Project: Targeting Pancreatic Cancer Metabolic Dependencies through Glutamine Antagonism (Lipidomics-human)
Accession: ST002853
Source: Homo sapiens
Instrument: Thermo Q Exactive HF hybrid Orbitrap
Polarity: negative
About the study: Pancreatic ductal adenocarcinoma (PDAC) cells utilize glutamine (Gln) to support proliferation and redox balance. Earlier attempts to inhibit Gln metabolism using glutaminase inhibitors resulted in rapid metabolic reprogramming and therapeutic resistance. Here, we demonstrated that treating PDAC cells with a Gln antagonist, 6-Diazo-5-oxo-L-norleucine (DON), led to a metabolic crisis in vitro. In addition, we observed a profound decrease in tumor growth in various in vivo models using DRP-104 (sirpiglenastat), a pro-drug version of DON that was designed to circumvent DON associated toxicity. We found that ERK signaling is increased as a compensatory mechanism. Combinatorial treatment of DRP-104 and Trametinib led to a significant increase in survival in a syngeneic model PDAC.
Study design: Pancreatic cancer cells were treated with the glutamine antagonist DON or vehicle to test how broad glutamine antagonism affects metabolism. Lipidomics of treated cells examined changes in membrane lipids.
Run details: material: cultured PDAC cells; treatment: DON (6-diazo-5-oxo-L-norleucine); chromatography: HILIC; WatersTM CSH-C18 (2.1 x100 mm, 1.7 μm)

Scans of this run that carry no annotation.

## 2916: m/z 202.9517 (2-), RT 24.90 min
# vs >50%
162.9591 / 188.9385
# s 15-50%
56.9946 / 77.7403 / 77.7625 / 121.4649 / 121.4865 / 121.5111 / 122.9665 / 209.0850
# m 4-15%
77.7297 / 77.7758 / 121.4460 / 206.9501

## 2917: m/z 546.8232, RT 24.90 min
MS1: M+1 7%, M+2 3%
# vs >50%
188.9388 / 400.8677 / 546.8203
# s 15-50%
56.9945 / 485.9704 / 486.1546 / 506.8293
# m 4-15%
67.9536 / 337.2446 / 390.9100 / 410.3002

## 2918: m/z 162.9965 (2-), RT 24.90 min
# vs >50%
56.9946 / 122.9663
# s 15-50%
166.9563
# m 4-15%
59.9841 / 60.9919 / 140.9770
# w <4%
184.9671

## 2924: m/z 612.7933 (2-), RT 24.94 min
# vs >50%
77.7403 / 77.7654 / 121.4686 / 121.4899 / 121.5063 / 209.0810
# s 15-50%
77.7292 / 121.4473 / 121.5169 / 121.5331 / 188.9388 / 301.8590 / 400.8658 / 485.9341

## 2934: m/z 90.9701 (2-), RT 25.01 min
# vs >50%
74.9896 / 93.0001
# s 15-50%
59.9661 / 90.9702
# m 4-15%
75.9611 / 77.7303 / 77.7411 / 77.7635

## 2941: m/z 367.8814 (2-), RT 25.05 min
# vs >50%
77.7420 / 77.7626 / 121.4592 / 121.4819 / 121.5088 / 188.9379 / 210.4357 / 294.9023 / 400.8656 / 485.9449
# s 15-50%
77.7309 / 77.7702 / 77.7754 / 121.4706

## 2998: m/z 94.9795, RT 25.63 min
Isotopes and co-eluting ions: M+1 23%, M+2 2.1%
# vs >50%
76.9689
# s 15-50%
94.9795
# w <4%
58.9707

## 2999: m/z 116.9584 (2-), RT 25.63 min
# vs >50%
60.9919 / 77.7388 / 77.7591 / 99.9247 / 121.4637 / 121.5044
# s 15-50%
77.7155 / 77.7271 / 77.7503 / 77.7733 / 121.4409 / 121.4525 / 121.4860 / 121.5305

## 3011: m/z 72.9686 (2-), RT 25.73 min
# vs >50%
77.7268 / 77.7411 / 77.7618 / 77.7728
# s 15-50%
77.7179 / 77.7320 / 77.7663 / 77.7850 / 83.5900

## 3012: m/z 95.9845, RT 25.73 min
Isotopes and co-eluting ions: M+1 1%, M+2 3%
# vs >50%
77.9683
# s 15-50%
77.7271 / 77.7363 / 77.7582 / 77.7636 / 77.7704
# m 4-15%
58.9721 / 85.5979 / 93.4684

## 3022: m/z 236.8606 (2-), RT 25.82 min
# vs >50%
236.8607
# s 15-50%
59.9841 / 72.9685 / 77.7426 / 77.7635 / 121.4698 / 121.5095
# m 4-15%
77.7306 / 77.7690 / 121.4463 / 121.4823 / 121.4927 / 121.5200 / 212.6009

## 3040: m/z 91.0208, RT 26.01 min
# vs >50%
74.9896
# m 4-15%
59.9661 / 75.9609 / 77.7374 / 77.7625 / 91.0208
# w <4%
77.7266 / 77.7705

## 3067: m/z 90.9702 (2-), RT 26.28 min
# vs >50%
74.9896 / 93.0001
# s 15-50%
59.9660 / 90.9701
# m 4-15%
75.9608 / 77.7627
# w <4%
77.7351 / 77.7407

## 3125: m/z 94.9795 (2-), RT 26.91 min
# vs >50%
76.9688
# s 15-50%
94.9796
# m 4-15%
58.9707

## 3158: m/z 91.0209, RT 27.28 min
# vs >50%
74.9896
# m 4-15%
59.9662 / 77.7250 / 77.7610 / 91.0209
# w <4%
75.9611 / 77.7338

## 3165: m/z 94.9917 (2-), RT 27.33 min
# vs >50%
76.9689 / 94.9918
# m 4-15%
58.9707

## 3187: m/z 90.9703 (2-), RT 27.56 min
# vs >50%
74.9896 / 93.0001
# s 15-50%
59.9660 / 90.9701
# m 4-15%
75.9609 / 77.7363 / 77.7608
# w <4%
77.7265 / 77.7683

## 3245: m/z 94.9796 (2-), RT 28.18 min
# vs >50%
76.9688
# s 15-50%
94.9795
# m 4-15%
58.9707

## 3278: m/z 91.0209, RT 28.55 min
# vs >50%
74.9896
# m 4-15%
59.9660 / 75.9609 / 77.7371 / 91.0210
# w <4%
77.7565 / 77.7701

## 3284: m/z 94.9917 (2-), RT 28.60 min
# vs >50%
76.9689 / 94.9918
# m 4-15%
58.9706
# w <4%
77.7339

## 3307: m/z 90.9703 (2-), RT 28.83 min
# vs >50%
74.9896 / 93.0001
# s 15-50%
90.9702
# m 4-15%
59.9661 / 75.9610 / 77.7373 / 77.7576
# w <4%
77.7689

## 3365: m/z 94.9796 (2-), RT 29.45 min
# vs >50%
76.9689
# s 15-50%
94.9795
# m 4-15%
58.9707
# w <4%
77.7362 / 77.7579

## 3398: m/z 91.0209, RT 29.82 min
# vs >50%
74.9896
# m 4-15%
59.9661 / 75.9608 / 77.7569 / 91.0209
# w <4%
77.7333 / 77.7701

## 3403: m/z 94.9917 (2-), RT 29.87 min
# vs >50%
76.9689 / 94.9917
# m 4-15%
58.9707
